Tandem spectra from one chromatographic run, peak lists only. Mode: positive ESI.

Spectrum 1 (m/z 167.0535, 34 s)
m/z 84.9593 <20>; 124.0477 <17>; 124.0847 <4>; 125.9942 <10>; 126.9616 <4>; 131.0693 <7>; 142.9638 <5>; 143.9665 <9>; 143.9968 <5>; 149.0608 <9>; 150.0280 <7>; 162.0051 <10>; 167.0552 <100>

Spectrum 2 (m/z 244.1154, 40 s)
m/z 84.0457 <4>; 109.0627 <4>; 112.0872 <4>; 115.0884 <6>; 120.0819 <4>; 141.9477 <5>; 142.1215 <6>; 150.0620 <5>; 158.0937 <13>; 166.0831 <14>; 167.0936 <10>; 175.1252 <6>; 180.0635 <4>; 180.1747 <6>; 182.1276 <4>; 186.1114 <13>; 197.9360 <4>; 200.9366 <6>; 205.0176 <5>; 213.1202 <5>; 228.1312 <9>; 244.1181 <100>

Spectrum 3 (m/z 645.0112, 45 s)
m/z 212.9165 <20>; 283.0596 <21>; 285.8415 <29>; 316.9176 <16>; 329.9511 <22>; 388.9044 <25>; 389.8741 <28>; 440.0223 <27>; 459.3345 <37>; 478.1499 <23>; 495.5206 <17>; 538.0269 <23>; 540.9677 <18>; 555.2599 <17>; 577.0682 <31>; 592.2356 <25>; 601.6866 <20>; 611.4996 <24>; 615.3524 <17>; 619.8856 <24>; 622.0445 <16>; 645.0186 <100>

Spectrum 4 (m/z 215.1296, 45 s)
m/z 86.0977 <10>; 116.0696 <100>; 132.9589 <15>; 149.9400 <11>; 155.0650 <15>; 158.0257 <15>; 168.9575 <13>; 197.0569 <10>; 201.9374 <15>

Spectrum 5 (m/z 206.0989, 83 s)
m/z 115.0582 <6>; 118.0615 <6>; 119.0668 <7>; 132.0803 <5>; 136.9525 <6>; 143.0740 <23>; 143.9550 <6>; 144.0791 <20>; 146.0596 <64>; 147.0548 <8>; 159.0922 <6>; 159.9742 <9>; 160.0718 <5>; 170.0600 <12>; 188.0374 <5>; 188.0700 <100>; 189.0755 <35>

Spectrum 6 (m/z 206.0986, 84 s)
m/z 115.0567 <5>; 117.1039 <4>; 117.9173 <4>; 118.0628 <12>; 127.0521 <5>; 128.9469 <4>; 130.0610 <4>; 132.0816 <11>; 135.9428 <6>; 136.9520 <3>; 143.0726 <4>; 144.0851 <10>; 146.0619 <49>; 147.0603 <9>; 159.0911 <19>; 160.0739 <4>; 170.0574 <9>; 186.9454 <5>; 188.0693 <100>; 189.0735 <20>; 194.9437 <5>; 195.9763 <4>

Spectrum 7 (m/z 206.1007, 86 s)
m/z 115.0528 <2>; 117.0697 <4>; 118.0649 <8>; 132.0804 <3>; 143.0663 <3>; 144.0824 <6>; 145.0364 <2>; 146.0337 <2>; 146.0585 <28>; 149.1384 <2>; 159.0069 <2>; 159.0907 <3>; 159.1395 <2>; 160.0042 <1>; 162.0080 <2>; 171.0623 <2>; 176.7982 <3>; 181.9498 <2>; 188.0701 <100>; 188.9788 <2>; 189.0717 <7>; 201.9904 <2>

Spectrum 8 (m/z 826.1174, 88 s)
m/z 133.0735 <4>; 188.0702 <4>; 190.0837 <5>; 205.0952 <34>; 205.1456 <4>; 206.1021 <6>; 210.1138 <6>; 267.9457 <6>; 311.9443 <5>; 313.1289 <4>; 455.9967 <5>; 477.9900 <6>; 481.0407 <7>; 527.9046 <5>; 540.0181 <17>; 541.0071 <6>; 558.0024 <9>; 622.0302 <100>; 623.0466 <14>; 747.0240 <5>; 772.8676 <4>; 817.6566 <5>

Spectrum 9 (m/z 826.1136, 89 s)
m/z 80.9510 <8>; 167.0193 <7>; 170.0620 <7>; 188.0674 <16>; 189.0719 <12>; 205.0942 <20>; 209.9143 <5>; 227.9237 <6>; 269.9360 <5>; 329.9577 <6>; 336.9827 <8>; 433.9862 <6>; 457.9882 <7>; 475.9883 <7>; 521.8292 <5>; 540.0016 <15>; 570.0480 <8>; 622.0348 <100>; 623.0377 <25>; 717.5411 <6>; 789.7815 <6>; 800.9254 <7>

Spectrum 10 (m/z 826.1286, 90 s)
m/z 114.9718 <4>; 146.0602 <5>; 188.0743 <8>; 189.0748 <4>; 205.0985 <31>; 206.0962 <12>; 247.9337 <8>; 309.9467 <4>; 338.3436 <4>; 435.9859 <5>; 475.9955 <6>; 504.8926 <5>; 523.5204 <4>; 529.7568 <5>; 539.9999 <6>; 597.7484 <5>; 621.8824 <4>; 622.0303 <100>; 623.0277 <15>; 645.0215 <4>; 691.4339 <4>; 730.1730 <4>

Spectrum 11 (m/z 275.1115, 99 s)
m/z 97.0298 <8>; 97.0628 <7>; 118.9445 <6>; 124.9654 <5>; 131.0844 <9>; 142.9421 <6>; 184.9904 <7>; 194.9744 <4>; 195.9322 <8>; 200.0430 <4>; 208.0056 <8>; 217.0421 <7>; 229.9979 <8>; 230.9812 <8>; 233.9822 <6>; 234.9525 <9>; 248.9091 <6>; 251.9921 <5>; 275.1091 <100>

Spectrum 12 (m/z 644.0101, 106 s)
m/z 210.0633 <4>; 215.0614 <3>; 254.9246 <4>; 292.9077 <3>; 307.9274 <6>; 312.0051 <3>; 335.8432 <3>; 338.0198 <4>; 373.9629 <3>; 451.8686 <4>; 456.9642 <3>; 477.6706 <3>; 517.9816 <3>; 582.0119 <7>; 602.0169 <6>; 602.1033 <4>; 615.4546 <4>; 622.0399 <3>; 640.9236 <3>; 641.0060 <18>; 641.2502 <3>; 644.0106 <100>

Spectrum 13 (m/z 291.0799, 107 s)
m/z 119.0583 <8>; 151.0069 <8>; 151.0217 <8>; 160.9837 <6>; 169.0409 <6>; 178.9959 <5>; 187.9976 <8>; 203.0171 <7>; 221.0744 <8>; 231.0879 <7>; 232.0952 <7>; 234.9552 <5>; 239.0853 <8>; 240.0061 <5>; 248.8986 <4>; 249.0687 <7>; 251.0751 <6>; 261.1563 <5>; 271.1080 <7>; 286.9045 <7>; 289.0894 <67>; 291.0829 <100>

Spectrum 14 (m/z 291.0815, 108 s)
m/z 155.0439 <7>; 168.9318 <9>; 170.9345 <8>; 173.8689 <8>; 173.9982 <7>; 189.0432 <9>; 191.0324 <9>; 200.0836 <9>; 203.0569 <9>; 207.0511 <16>; 221.0720 <9>; 222.0170 <7>; 231.0583 <10>; 231.0838 <15>; 249.0303 <7>; 249.0550 <14>; 250.9673 <8>; 251.0795 <10>; 278.0545 <8>; 289.0577 <9>; 289.0884 <57>; 291.0816 <100>

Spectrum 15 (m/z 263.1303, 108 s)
m/z 121.0832 <1>; 133.0840 <1>; 137.0338 <2>; 144.0783 <1>; 149.0361 <2>; 154.9677 <1>; 167.0362 <2>; 173.2072 <1>; 175.0576 <1>; 184.9581 <2>; 188.0708 <4>; 203.0745 <1>; 205.0111 <1>; 219.0758 <1>; 221.0295 <2>; 230.1174 <1>; 236.9632 <1>; 243.0117 <2>; 258.9199 <2>; 260.0804 <2>; 261.1306 <100>; 261.2082 <2>

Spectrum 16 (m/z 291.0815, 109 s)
m/z 95.0627 <7>; 114.9970 <6>; 117.0689 <6>; 151.0250 <7>; 163.0264 <8>; 171.1713 <7>; 182.1119 <11>; 214.1060 <8>; 218.0907 <6>; 221.0677 <11>; 231.0766 <12>; 244.1074 <7>; 250.9686 <5>; 251.0752 <5>; 258.0298 <9>; 267.8884 <5>; 268.9566 <7>; 268.9835 <5>; 289.0894 <100>; 289.1779 <6>; 289.2082 <9>; 291.0854 <48>

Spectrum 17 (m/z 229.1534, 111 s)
m/z 86.0949 <37>; 87.0991 <5>; 116.0709 <100>; 117.0757 <12>; 124.9554 <5>; 125.9595 <4>; 132.9059 <8>; 140.8607 <3>; 141.9579 <6>; 142.9915 <5>; 146.9719 <4>; 150.8327 <5>; 163.9449 <6>; 186.1676 <6>; 186.9549 <9>; 192.9138 <6>; 200.9778 <4>; 204.9668 <5>; 205.9697 <6>; 223.0261 <6>; 223.2821 <6>; 229.1562 <98>

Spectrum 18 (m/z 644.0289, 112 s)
m/z 167.0116 <28>; 230.9618 <24>; 248.9808 <38>; 267.9397 <26>; 269.0042 <30>; 270.9192 <27>; 340.2310 <44>; 364.8556 <34>; 435.9843 <28>; 450.9916 <36>; 455.9864 <27>; 469.1694 <26>; 479.9874 <27>; 528.8108 <26>; 600.0710 <27>; 602.0270 <100>; 603.0213 <26>; 604.3361 <28>; 607.8756 <28>; 612.7910 <29>; 641.0116 <28>; 642.0021 <36>

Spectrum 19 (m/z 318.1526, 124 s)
m/z 143.1425 <16>; 177.0938 <16>; 199.0363 <12>; 205.0558 <11>; 218.1336 <12>; 230.0757 <13>; 237.0044 <13>; 252.9822 <13>; 257.0666 <16>; 260.1020 <12>; 272.8530 <15>; 272.9444 <14>; 275.1157 <14>; 277.1709 <12>; 288.0606 <21>; 296.8920 <14>; 301.1111 <14>; 310.1036 <17>; 316.1341 <17>; 316.1682 <12>; 316.2171 <23>; 318.1545 <100>

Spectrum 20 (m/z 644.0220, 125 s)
m/z 261.0535 <33>; 262.0732 <28>; 272.9191 <44>; 308.9261 <69>; 322.9376 <31>; 431.1651 <44>; 432.7444 <28>; 445.1751 <77>; 461.0841 <47>; 494.1696 <28>; 543.8314 <61>; 543.9803 <30>; 554.8433 <39>; 562.0104 <52>; 582.9507 <33>; 602.0300 <55>; 603.0276 <100>; 611.3487 <36>; 622.0283 <55>; 623.8593 <38>; 641.0045 <67>; 641.4968 <50>

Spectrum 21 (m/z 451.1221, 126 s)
m/z 116.0713 <7>; 124.0857 <6>; 142.9430 <7>; 168.0636 <7>; 216.0997 <9>; 227.0232 <10>; 243.1301 <7>; 262.9148 <6>; 280.1939 <6>; 283.1047 <7>; 295.1117 <11>; 299.1124 <8>; 309.0861 <7>; 323.8376 <6>; 328.0288 <7>; 328.0997 <6>; 351.0879 <11>; 392.8037 <12>; 415.8917 <9>; 420.8121 <6>; 446.7449 <6>; 451.1204 <100>

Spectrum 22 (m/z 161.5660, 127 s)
m/z 86.0946 <18>; 89.0531 <14>; 98.9727 <10>; 100.9915 <13>; 113.0372 <23>; 122.0365 <20>; 124.9904 <14>; 126.0450 <100>; 135.0457 <25>; 139.0512 <36>; 139.9810 <16>; 143.0057 <17>; 148.0558 <83>; 155.0210 <17>

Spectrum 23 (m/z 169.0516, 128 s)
m/z 84.9578 <8>; 88.9684 <6>; 91.9451 <5>; 125.0643 <7>; 126.0439 <16>; 126.9799 <8>; 127.9698 <6>; 132.9625 <12>; 134.0353 <13>; 137.9463 <6>; 139.0520 <25>; 141.0122 <7>; 144.9815 <9>; 146.0455 <9>; 147.0344 <12>; 148.0547 <20>; 149.9585 <6>; 150.9946 <6>; 151.0910 <6>; 161.9841 <6>; 163.0256 <5>; 169.0498 <100>

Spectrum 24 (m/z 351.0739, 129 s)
m/z 124.9886 <8>; 129.9810 <8>; 150.0901 <7>; 159.0184 <7>; 178.9947 <16>; 186.9181 <6>; 200.1757 <7>; 205.0185 <9>; 210.9158 <8>; 249.0390 <15>; 275.0576 <6>; 292.0692 <6>; 293.0683 <25>; 295.0634 <8>; 307.0831 <8>; 321.1995 <7>; 329.0396 <8>; 338.9963 <8>; 349.0079 <9>; 349.0887 <19>; 349.1809 <7>; 351.0700 <100>

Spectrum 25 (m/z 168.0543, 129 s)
m/z 80.0555 <2>; 84.9622 <7>; 85.9470 <2>; 86.9741 <2>; 113.0398 <6>; 117.0389 <4>; 119.0013 <3>; 119.0815 <3>; 120.0259 <3>; 125.9840 <5>; 126.0414 <13>; 132.9813 <4>; 133.9768 <2>; 139.0493 <19>; 145.0147 <4>; 146.0447 <6>; 148.0574 <9>; 150.9904 <2>; 151.0937 <2>; 155.0463 <3>; 163.0092 <2>; 168.0543 <100>

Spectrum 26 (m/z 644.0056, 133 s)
m/z 309.1266 <7>; 323.7520 <9>; 339.0723 <7>; 362.0946 <7>; 369.0646 <7>; 402.9210 <11>; 405.0007 <11>; 435.9776 <8>; 442.9063 <8>; 475.9950 <9>; 493.9891 <9>; 507.7560 <7>; 521.9954 <9>; 524.0149 <7>; 540.2700 <8>; 565.1282 <8>; 602.0240 <11>; 619.9579 <16>; 625.1672 <8>; 640.9994 <19>; 641.5092 <7>; 644.0139 <100>

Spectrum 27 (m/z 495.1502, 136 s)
m/z 125.0899 <2>; 195.0793 <3>; 221.0703 <2>; 239.0859 <3>; 243.1161 <2>; 273.0303 <2>; 287.1497 <4>; 308.1871 <2>; 346.9638 <2>; 357.0938 <2>; 367.0991 <2>; 375.2044 <8>; 376.2044 <3>; 397.7882 <2>; 452.0834 <2>; 453.7536 <2>; 459.9931 <2>; 460.9808 <3>; 464.9554 <2>; 493.0956 <2>; 493.1786 <3>; 495.1477 <100>

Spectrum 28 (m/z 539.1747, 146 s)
m/z 133.0889 <2>; 195.0524 <2>; 228.9783 <2>; 239.0843 <3>; 241.0906 <2>; 243.1150 <2>; 303.2480 <2>; 305.1590 <2>; 334.1622 <3>; 340.8637 <2>; 348.7937 <2>; 365.0964 <2>; 375.1962 <2>; 418.1037 <3>; 419.2281 <11>; 420.2524 <2>; 437.2259 <2>; 439.2357 <5>; 501.0243 <2>; 514.1033 <2>; 537.1851 <2>; 539.1760 <100>

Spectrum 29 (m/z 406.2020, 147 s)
m/z 128.0353 <41>; 204.9736 <31>; 205.0837 <100>; 248.1544 <37>; 249.1647 <77>; 255.2326 <42>; 268.1595 <41>; 279.2787 <39>; 303.1341 <36>; 308.0604 <37>; 308.1685 <33>; 312.0446 <47>; 317.1312 <37>; 324.9541 <33>; 328.1579 <44>; 333.1503 <53>; 341.0193 <56>; 361.9439 <39>; 380.8860 <39>; 382.1039 <42>; 388.1215 <45>; 404.2357 <52>

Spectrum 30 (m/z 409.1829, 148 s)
m/z 174.1055 <1>; 192.0329 <1>; 206.2027 <1>; 207.0544 <2>; 213.0747 <1>; 215.8912 <1>; 242.9315 <1>; 249.0444 <1>; 291.1414 <1>; 349.1823 <8>; 350.1929 <3>; 356.9606 <1>; 365.9814 <1>; 378.9719 <1>; 383.9868 <1>; 384.9895 <1>; 407.1894 <67>; 409.1837 <100>

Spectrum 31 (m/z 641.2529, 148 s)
m/z 87.0452 <1>; 89.0592 <12>; 133.0847 <22>; 134.0911 <1>; 156.0121 <14>; 177.1114 <9>; 221.1378 <4>; 239.1504 <2>; 271.0311 <14>; 272.0370 <2>; 273.0271 <2>; 283.1733 <2>; 327.2029 <1>; 371.2270 <100>; 372.2305 <14>; 373.2340 <4>

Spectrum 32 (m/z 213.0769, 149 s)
m/z 89.0601 <8>; 116.9660 <3>; 138.0311 <8>; 138.0881 <4>; 139.0533 <8>; 147.0378 <47>; 148.0388 <4>; 150.0221 <3>; 157.9898 <3>; 160.0439 <14>; 160.9887 <8>; 169.0131 <4>; 176.9806 <4>; 178.9994 <15>; 182.0591 <11>; 183.0808 <15>; 190.0652 <6>; 191.0599 <3>; 204.0709 <4>; 205.0143 <13>; 206.0134 <3>; 213.0771 <100>

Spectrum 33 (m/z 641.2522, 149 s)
m/z 89.0586 <12>; 107.0721 <1>; 133.0856 <19>; 134.0891 <2>; 156.0113 <9>; 177.1111 <9>; 221.1349 <2>; 239.1471 <1>; 271.0311 <11>; 272.0343 <3>; 283.1728 <2>; 327.2007 <3>; 371.2273 <100>; 372.2307 <16>; 373.2338 <3>

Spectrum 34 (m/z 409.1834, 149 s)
m/z 349.1830 <11>; 350.1851 <2>; 407.1884 <100>; 409.1849 <17>

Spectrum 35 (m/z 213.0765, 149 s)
m/z 80.0478 <4>; 133.0842 <6>; 134.9765 <6>; 138.0336 <15>; 139.0511 <7>; 141.0141 <4>; 146.0433 <4>; 147.0357 <8>; 148.0565 <9>; 149.9396 <5>; 151.0285 <6>; 160.0423 <10>; 161.0640 <24>; 174.0776 <4>; 178.9987 <20>; 181.0392 <6>; 182.0542 <7>; 183.0765 <18>; 191.0635 <17>; 203.0013 <5>; 205.0184 <15>; 213.0759 <100>

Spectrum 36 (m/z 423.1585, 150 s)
m/z 163.0251 <1>; 177.0434 <1>; 207.0485 <2>; 251.0771 <2>; 305.1575 <2>; 363.1617 <12>; 364.1702 <2>; 365.1449 <2>; 421.1667 <100>; 423.1597 <57>

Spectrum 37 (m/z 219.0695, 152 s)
m/z 103.0394 <8>; 112.0281 <10>; 116.0108 <7>; 126.0443 <8>; 134.0357 <9>; 139.0217 <12>; 139.0512 <9>; 146.0409 <39>; 155.0465 <9>; 157.1065 <9>; 159.0717 <11>; 161.0633 <19>; 161.9559 <8>; 168.0577 <16>; 168.0929 <8>; 177.0435 <7>; 181.0614 <10>; 190.0681 <33>; 194.9453 <10>; 196.0493 <9>; 198.0504 <8>; 219.0706 <100>

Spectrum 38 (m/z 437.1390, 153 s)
m/z 102.0568 <5>; 142.9977 <5>; 148.9920 <4>; 181.0309 <4>; 181.0905 <4>; 199.0450 <4>; 207.0554 <4>; 225.1199 <5>; 244.0997 <4>; 277.0945 <10>; 296.8616 <4>; 323.2340 <4>; 335.1281 <8>; 337.0918 <4>; 337.9608 <6>; 361.8974 <6>; 363.1029 <4>; 379.1300 <5>; 384.9898 <4>; 417.1691 <5>; 435.2264 <10>; 437.1410 <100>

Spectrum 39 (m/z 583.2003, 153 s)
m/z 87.0435 <5>; 114.0641 <5>; 137.0569 <4>; 167.9921 <4>; 191.9577 <4>; 209.0279 <5>; 227.0022 <6>; 293.0302 <4>; 320.9690 <5>; 363.3778 <5>; 424.2255 <4>; 432.8840 <4>; 455.9802 <6>; 464.2467 <6>; 481.2666 <6>; 483.2270 <6>; 484.2624 <5>; 527.2253 <5>; 567.2733 <9>; 580.2505 <4>; 580.2918 <4>; 583.1993 <100>

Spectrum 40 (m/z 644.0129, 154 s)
m/z 171.1172 <12>; 226.0763 <14>; 247.9349 <14>; 248.9180 <13>; 266.0567 <22>; 280.0688 <13>; 308.0732 <13>; 319.1113 <12>; 329.0445 <14>; 337.9942 <14>; 365.1338 <13>; 393.9554 <13>; 481.3499 <13>; 503.2526 <14>; 563.2793 <18>; 565.2713 <13>; 602.0314 <20>; 606.7517 <17>; 640.9922 <30>; 641.2364 <39>; 641.5001 <19>; 644.0133 <100>

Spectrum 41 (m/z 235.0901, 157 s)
m/z 89.0586 <5>; 116.9634 <3>; 134.9745 <5>; 138.0328 <8>; 146.0389 <7>; 147.0391 <16>; 160.0430 <13>; 161.0449 <5>; 171.9472 <3>; 176.9866 <4>; 178.9993 <4>; 182.0586 <18>; 183.0765 <4>; 196.0843 <4>; 204.0722 <10>; 205.0157 <13>; 205.0701 <3>; 212.0781 <3>; 213.0790 <8>; 223.0253 <7>; 232.0328 <4>; 235.0893 <100>

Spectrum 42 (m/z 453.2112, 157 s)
m/z 393.2098 <12>; 394.2138 <3>; 451.2144 <100>; 453.2144 <10>

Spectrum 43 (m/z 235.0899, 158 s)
m/z 89.0584 <10>; 138.0335 <9>; 139.0504 <13>; 146.0409 <17>; 147.0356 <18>; 152.0574 <18>; 159.0481 <14>; 160.0455 <26>; 160.8478 <6>; 161.0647 <51>; 163.0278 <12>; 178.9980 <10>; 182.0587 <14>; 183.0794 <25>; 204.0741 <20>; 205.0126 <12>; 205.0905 <33>; 206.0143 <10>; 207.0550 <10>; 214.0793 <10>; 223.0222 <7>; 235.0919 <100>

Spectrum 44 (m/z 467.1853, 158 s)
m/z 349.1821 <3>; 407.1888 <16>; 408.1901 <2>; 409.1918 <1>; 465.1939 <100>; 467.1896 <21>

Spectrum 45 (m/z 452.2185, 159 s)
m/z 393.2097 <52>; 394.2137 <11>; 452.2188 <100>

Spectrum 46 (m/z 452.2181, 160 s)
m/z 347.1565 <2>; 393.1631 <2>; 393.2101 <48>; 394.2106 <12>; 427.0253 <2>; 452.2179 <100>

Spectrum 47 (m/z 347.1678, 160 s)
m/z 148.0778 <2>; 168.9592 <4>; 171.8634 <3>; 184.1303 <3>; 187.0875 <3>; 207.0542 <3>; 213.1195 <3>; 221.0654 <2>; 227.0388 <2>; 239.0379 <4>; 257.0638 <3>; 263.0499 <3>; 272.1674 <4>; 286.1659 <3>; 290.9966 <3>; 295.9482 <4>; 297.8826 <3>; 302.1464 <3>; 329.2018 <3>; 345.1126 <6>; 345.1523 <3>; 347.1642 <100>

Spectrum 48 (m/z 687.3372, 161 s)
m/z 133.0868 <2>; 134.0870 <2>; 315.2137 <2>; 350.9514 <1>; 374.0512 <1>; 430.0507 <2>; 467.5085 <1>; 506.1475 <1>; 525.2908 <13>; 526.2898 <3>; 541.0039 <1>; 547.5014 <1>; 559.6092 <1>; 634.7625 <1>; 640.9974 <1>; 658.0033 <2>; 666.4424 <2>; 667.0034 <2>; 684.2181 <2>; 684.3384 <2>; 685.2712 <5>; 687.3419 <100>

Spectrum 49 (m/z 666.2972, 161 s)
m/z 89.0444 <3>; 89.0572 <4>; 133.0816 <6>; 177.1123 <4>; 219.9462 <3>; 232.9231 <3>; 245.9902 <3>; 321.1280 <4>; 343.1485 <3>; 375.0963 <3>; 419.0828 <4>; 457.1124 <4>; 503.3153 <16>; 505.3050 <4>; 507.2708 <3>; 551.3196 <7>; 569.3143 <100>; 570.3140 <27>; 571.3307 <9>; 585.2773 <4>; 622.0551 <5>; 629.2653 <5>

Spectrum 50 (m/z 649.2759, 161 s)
m/z 125.9335 <6>; 185.1335 <7>; 202.0376 <6>; 233.0649 <6>; 285.0325 <6>; 290.0927 <11>; 372.1074 <6>; 387.1490 <6>; 397.0998 <6>; 415.1342 <10>; 449.1378 <7>; 469.1104 <10>; 473.1700 <9>; 489.1810 <6>; 493.1584 <6>; 495.4201 <8>; 559.3113 <8>; 563.0185 <6>; 569.3120 <100>; 570.3176 <33>; 571.3199 <15>; 631.3500 <9>

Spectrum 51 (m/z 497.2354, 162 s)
m/z 176.9869 <1>; 226.0716 <1>; 233.0662 <1>; 294.3279 <1>; 306.6707 <1>; 335.9734 <1>; 375.0995 <1>; 379.1403 <1>; 435.0479 <1>; 479.1737 <1>; 495.1483 <1>; 495.2379 <3>; 495.2938 <1>; 497.2362 <100>

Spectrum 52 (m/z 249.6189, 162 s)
m/z 104.0329 <5>; 126.0449 <4>; 132.0634 <4>; 145.0178 <12>; 158.1602 <4>; 160.0560 <5>; 161.0651 <45>; 163.0273 <21>; 174.0719 <18>; 181.0354 <7>; 183.0789 <18>; 189.0419 <19>; 193.0659 <6>; 205.0921 <31>; 207.0530 <31>; 217.9486 <5>; 218.0997 <11>; 225.0636 <17>; 227.1037 <100>; 231.0528 <4>; 233.0698 <34>

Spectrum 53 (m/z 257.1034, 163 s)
m/z 86.0395 <2>; 89.0563 <3>; 116.9653 <5>; 125.0256 <4>; 138.0318 <6>; 147.0382 <18>; 160.0454 <17>; 160.9900 <3>; 176.9799 <4>; 178.9986 <14>; 182.0594 <17>; 183.0576 <2>; 185.9896 <2>; 204.0706 <17>; 205.0182 <15>; 213.0787 <3>; 222.0197 <3>; 223.0304 <6>; 235.0885 <5>; 248.0318 <2>; 249.0414 <17>; 257.1020 <100>

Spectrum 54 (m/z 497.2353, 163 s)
m/z 437.2363 <12>; 438.2370 <2>; 439.2469 <1>; 495.2420 <100>; 497.2366 <84>

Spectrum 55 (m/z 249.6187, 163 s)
m/z 89.0581 <9>; 139.0517 <12>; 143.0012 <6>; 145.0164 <10>; 148.0567 <7>; 149.0409 <5>; 152.0580 <10>; 161.0644 <46>; 163.0263 <32>; 169.0634 <5>; 174.0536 <4>; 181.0386 <21>; 183.0752 <17>; 189.0424 <12>; 196.0786 <7>; 205.0913 <33>; 207.0539 <73>; 218.0968 <5>; 225.0641 <5>; 226.0693 <6>; 227.1045 <100>; 233.0674 <41>

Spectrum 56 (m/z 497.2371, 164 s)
m/z 437.2351 <12>; 438.2379 <2>; 495.2414 <100>; 497.2404 <10>

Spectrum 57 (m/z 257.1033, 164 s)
m/z 89.0575 <13>; 116.9617 <9>; 138.0340 <26>; 139.0483 <15>; 147.0378 <30>; 152.0552 <10>; 160.0454 <25>; 161.0649 <15>; 174.0706 <14>; 178.9979 <14>; 181.0623 <8>; 182.0616 <23>; 183.0784 <21>; 203.0712 <16>; 204.0718 <17>; 205.0084 <10>; 205.0900 <36>; 227.0968 <8>; 235.0897 <15>; 249.0450 <13>; 251.0764 <9>; 257.1027 <100>

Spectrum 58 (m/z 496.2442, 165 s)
m/z 437.2359 <48>; 438.2385 <8>; 496.2441 <100>

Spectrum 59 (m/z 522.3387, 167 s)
m/z 87.0439 <3>; 89.0591 <42>; 90.0617 <2>; 131.0695 <2>; 133.0854 <44>; 134.0892 <3>; 175.0954 <2>; 177.1113 <22>; 178.1153 <2>; 221.1373 <7>; 265.1642 <3>; 271.1291 <2>; 283.1736 <2>; 309.1927 <3>; 353.2154 <2>; 415.2525 <2>; 459.2808 <3>; 503.3064 <100>; 504.3095 <23>; 505.3103 <5>; 520.3326 <91>; 522.3370 <5>

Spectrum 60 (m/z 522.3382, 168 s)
m/z 87.0433 <3>; 89.0592 <46>; 90.0628 <2>; 131.0697 <2>; 133.0853 <45>; 134.0887 <3>; 175.0939 <2>; 177.1110 <20>; 178.1159 <2>; 221.1376 <8>; 265.1639 <5>; 271.1308 <3>; 283.1739 <2>; 309.1912 <3>; 353.2159 <2>; 415.2531 <2>; 459.2776 <4>; 503.3063 <100>; 504.3092 <24>; 505.3121 <6>; 520.3326 <94>; 522.3382 <5>

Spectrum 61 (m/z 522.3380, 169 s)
m/z 87.0437 <4>; 89.0593 <40>; 90.0629 <2>; 131.0692 <2>; 133.0853 <46>; 134.0888 <3>; 175.0959 <2>; 177.1113 <20>; 178.1149 <2>; 221.1378 <7>; 265.1641 <4>; 283.1753 <2>; 309.1897 <2>; 327.2011 <2>; 353.2155 <2>; 415.2534 <2>; 459.2800 <3>; 503.3061 <100>; 504.3093 <24>; 505.3111 <6>; 520.3326 <94>; 522.3392 <5>

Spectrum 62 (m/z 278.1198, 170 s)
m/z 133.0164 <7>; 146.0416 <13>; 147.0359 <23>; 159.0515 <17>; 160.0429 <12>; 161.0647 <21>; 162.0945 <8>; 168.0549 <10>; 174.0721 <12>; 177.0450 <7>; 181.0676 <12>; 182.0574 <9>; 205.0940 <19>; 220.0613 <6>; 227.1003 <27>; 233.0686 <8>; 237.0396 <7>; 249.0427 <11>; 249.1207 <21>; 251.0799 <9>; 257.1020 <10>; 278.1213 <100>

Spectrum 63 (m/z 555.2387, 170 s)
m/z 145.0186 <1>; 319.1298 <1>; 437.2325 <6>; 453.2028 <1>; 495.2423 <17>; 496.2407 <5>; 497.2401 <1>; 553.1053 <1>; 553.1629 <1>; 553.2469 <100>; 555.2411 <48>

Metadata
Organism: Homo sapiens
Acquired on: maXis impact HD
Preparation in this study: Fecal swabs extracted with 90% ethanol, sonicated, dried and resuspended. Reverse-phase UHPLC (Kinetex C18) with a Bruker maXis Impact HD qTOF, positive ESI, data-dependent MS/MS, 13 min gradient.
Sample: extract: 90% ethanol-water; material: stool (fecal swab); method: reverse-phase C18 LC-MS, maXis Impact HD qTOF
Dataset: American Gut Phase 1 - Metabolomics
Accession: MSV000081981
